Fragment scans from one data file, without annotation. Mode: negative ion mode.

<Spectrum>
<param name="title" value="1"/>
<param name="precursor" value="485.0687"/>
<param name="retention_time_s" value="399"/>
<mzs>202.079 230.978 240.999 248.989 289.000 309.006 327.017 367.028 387.034 469.037 485.068</mzs>
<intensities>8 11 11 7 9 15 7 16 100 7 30</intensities>
</Spectrum>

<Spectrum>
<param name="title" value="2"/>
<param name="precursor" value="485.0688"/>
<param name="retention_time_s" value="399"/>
<mzs>96.993 202.079 230.978 240.999 248.988 268.994 289.000 307.011 309.006 327.017 347.022 367.028 387.034 469.037 485.068</mzs>
<intensities>3 6 10 11 7 3 9 5 16 5 3 17 100 7 31</intensities>
</Spectrum>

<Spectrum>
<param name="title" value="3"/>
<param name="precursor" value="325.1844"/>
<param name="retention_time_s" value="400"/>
<mzs>325.184</mzs>
<intensities>100</intensities>
</Spectrum>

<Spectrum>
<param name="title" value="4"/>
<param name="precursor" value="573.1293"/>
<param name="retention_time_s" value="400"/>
<mzs>202.079 573.130</mzs>
<intensities>56 100</intensities>
</Spectrum>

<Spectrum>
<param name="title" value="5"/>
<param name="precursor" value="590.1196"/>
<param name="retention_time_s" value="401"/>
<mzs>299.259 300.263 573.129 574.133 590.120</mzs>
<intensities>90 18 100 20 93</intensities>
</Spectrum>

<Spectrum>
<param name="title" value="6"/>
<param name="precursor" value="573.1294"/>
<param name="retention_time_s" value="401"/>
<mzs>573.129</mzs>
<intensities>100</intensities>
</Spectrum>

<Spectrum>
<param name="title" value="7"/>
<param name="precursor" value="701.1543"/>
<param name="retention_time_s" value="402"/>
<mzs>535.111 555.117 701.154</mzs>
<intensities>28 20 100</intensities>
</Spectrum>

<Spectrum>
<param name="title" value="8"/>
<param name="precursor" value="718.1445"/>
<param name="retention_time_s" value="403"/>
<mzs>253.217 281.249 282.252</mzs>
<intensities>80 100 95</intensities>
</Spectrum>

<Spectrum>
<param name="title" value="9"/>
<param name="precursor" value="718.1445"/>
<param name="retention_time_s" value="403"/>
<mzs>253.217 281.248 282.252 718.144</mzs>
<intensities>47 47 46 100</intensities>
</Spectrum>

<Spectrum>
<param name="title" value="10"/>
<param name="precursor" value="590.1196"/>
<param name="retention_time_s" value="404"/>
<mzs>590.120</mzs>
<intensities>100</intensities>
</Spectrum>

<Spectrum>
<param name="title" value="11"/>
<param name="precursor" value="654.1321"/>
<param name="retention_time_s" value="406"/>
<mzs>202.079 654.134</mzs>
<intensities>100 89</intensities>
</Spectrum>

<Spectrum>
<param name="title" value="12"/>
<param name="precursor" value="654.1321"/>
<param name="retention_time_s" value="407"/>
<mzs>202.079 654.133</mzs>
<intensities>88 100</intensities>
</Spectrum>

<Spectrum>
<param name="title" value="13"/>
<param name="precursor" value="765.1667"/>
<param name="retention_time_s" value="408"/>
<mzs>579.117 599.124 765.166</mzs>
<intensities>20 26 100</intensities>
</Spectrum>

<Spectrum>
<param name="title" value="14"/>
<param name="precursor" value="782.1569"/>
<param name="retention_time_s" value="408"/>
<mzs>781.478 782.158 782.489</mzs>
<intensities>100 98 72</intensities>
</Spectrum>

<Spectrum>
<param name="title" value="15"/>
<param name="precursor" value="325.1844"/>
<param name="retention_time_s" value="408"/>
<mzs>325.184</mzs>
<intensities>100</intensities>
</Spectrum>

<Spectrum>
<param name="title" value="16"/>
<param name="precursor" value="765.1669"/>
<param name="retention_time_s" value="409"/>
<mzs>202.079 579.118 599.124 765.166</mzs>
<intensities>22 23 29 100</intensities>
</Spectrum>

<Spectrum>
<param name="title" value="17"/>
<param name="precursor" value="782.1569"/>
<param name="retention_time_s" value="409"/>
<mzs>782.496</mzs>
<intensities>100</intensities>
</Spectrum>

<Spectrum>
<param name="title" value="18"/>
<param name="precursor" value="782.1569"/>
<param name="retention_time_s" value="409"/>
<mzs>782.495</mzs>
<intensities>100</intensities>
</Spectrum>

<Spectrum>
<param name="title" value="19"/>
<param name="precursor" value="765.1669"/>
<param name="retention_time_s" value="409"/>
<mzs>299.259 300.263 765.167</mzs>
<intensities>100 19 28</intensities>
</Spectrum>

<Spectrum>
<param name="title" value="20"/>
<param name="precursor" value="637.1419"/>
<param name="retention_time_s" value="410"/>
<mzs>202.079 637.142</mzs>
<intensities>25 100</intensities>
</Spectrum>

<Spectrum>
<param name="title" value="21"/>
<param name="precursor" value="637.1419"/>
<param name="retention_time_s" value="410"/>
<mzs>637.027 637.143</mzs>
<intensities>31 100</intensities>
</Spectrum>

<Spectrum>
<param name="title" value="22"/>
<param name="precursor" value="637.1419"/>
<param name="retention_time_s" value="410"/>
<mzs>112.986 637.144</mzs>
<intensities>82 100</intensities>
</Spectrum>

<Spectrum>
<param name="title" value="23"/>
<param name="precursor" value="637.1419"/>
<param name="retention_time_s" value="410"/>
<mzs>202.079 637.142</mzs>
<intensities>20 100</intensities>
</Spectrum>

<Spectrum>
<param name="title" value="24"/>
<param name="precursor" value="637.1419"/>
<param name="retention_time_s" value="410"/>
<mzs>202.079 637.143</mzs>
<intensities>43 100</intensities>
</Spectrum>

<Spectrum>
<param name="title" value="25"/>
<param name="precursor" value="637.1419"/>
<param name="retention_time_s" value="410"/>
<mzs>112.986 637.144</mzs>
<intensities>85 100</intensities>
</Spectrum>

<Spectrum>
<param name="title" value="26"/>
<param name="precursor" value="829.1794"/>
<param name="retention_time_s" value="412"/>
<mzs>96.960 643.130 663.135 829.179</mzs>
<intensities>46 22 19 100</intensities>
</Spectrum>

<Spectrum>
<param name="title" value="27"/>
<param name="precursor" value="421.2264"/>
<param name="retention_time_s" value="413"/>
<mzs>421.226</mzs>
<intensities>100</intensities>
</Spectrum>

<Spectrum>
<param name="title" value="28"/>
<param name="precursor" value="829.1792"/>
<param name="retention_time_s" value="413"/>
<mzs>96.960 829.179</mzs>
<intensities>59 100</intensities>
</Spectrum>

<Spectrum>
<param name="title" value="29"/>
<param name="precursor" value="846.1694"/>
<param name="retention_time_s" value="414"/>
<mzs>112.986 846.169</mzs>
<intensities>49 100</intensities>
</Spectrum>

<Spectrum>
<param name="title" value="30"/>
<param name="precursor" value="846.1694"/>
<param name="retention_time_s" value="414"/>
<mzs>846.169</mzs>
<intensities>100</intensities>
</Spectrum>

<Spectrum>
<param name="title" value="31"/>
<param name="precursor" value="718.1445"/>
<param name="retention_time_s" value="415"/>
<mzs>202.079 253.218 254.221 255.233 256.237 281.249 282.252 283.255</mzs>
<intensities>16 13 10 41 30 100 91 9</intensities>
</Spectrum>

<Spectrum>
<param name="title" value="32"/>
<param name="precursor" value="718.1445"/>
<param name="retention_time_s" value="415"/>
<mzs>202.079 253.217 254.221 255.233 256.236 281.249 282.252 283.256 718.145</mzs>
<intensities>35 15 9 40 30 100 93 9 52</intensities>
</Spectrum>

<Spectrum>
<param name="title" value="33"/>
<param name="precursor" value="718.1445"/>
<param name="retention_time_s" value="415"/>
<mzs>202.079 253.217 254.221 255.233 256.236 281.249 282.252 283.255 718.148</mzs>
<intensities>20 17 10 42 30 100 92 10 11</intensities>
</Spectrum>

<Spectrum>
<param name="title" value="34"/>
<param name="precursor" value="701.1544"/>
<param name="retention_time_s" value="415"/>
<mzs>555.118 701.154</mzs>
<intensities>15 100</intensities>
</Spectrum>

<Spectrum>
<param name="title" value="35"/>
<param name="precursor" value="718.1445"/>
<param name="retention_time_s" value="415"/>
<mzs>202.079 253.217 255.233 281.249 282.252 718.144</mzs>
<intensities>48 22 25 43 42 100</intensities>
</Spectrum>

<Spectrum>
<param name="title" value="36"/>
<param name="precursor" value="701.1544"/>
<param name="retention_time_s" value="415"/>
<mzs>77.907 202.079 555.117 575.125 681.150 701.155</mzs>
<intensities>5 13 7 5 6 100</intensities>
</Spectrum>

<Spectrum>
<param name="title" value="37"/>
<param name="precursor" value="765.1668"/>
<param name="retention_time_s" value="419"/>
<mzs>202.079 599.124 765.167</mzs>
<intensities>18 13 100</intensities>
</Spectrum>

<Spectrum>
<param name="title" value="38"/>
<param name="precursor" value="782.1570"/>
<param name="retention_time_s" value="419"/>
<mzs>202.079 782.158</mzs>
<intensities>31 100</intensities>
</Spectrum>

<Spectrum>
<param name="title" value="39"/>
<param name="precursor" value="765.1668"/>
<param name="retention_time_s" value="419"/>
<mzs>202.079 599.125</mzs>
<intensities>100 55</intensities>
</Spectrum>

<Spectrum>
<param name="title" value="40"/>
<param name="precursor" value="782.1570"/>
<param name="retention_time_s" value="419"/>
<mzs>202.079</mzs>
<intensities>100</intensities>
</Spectrum>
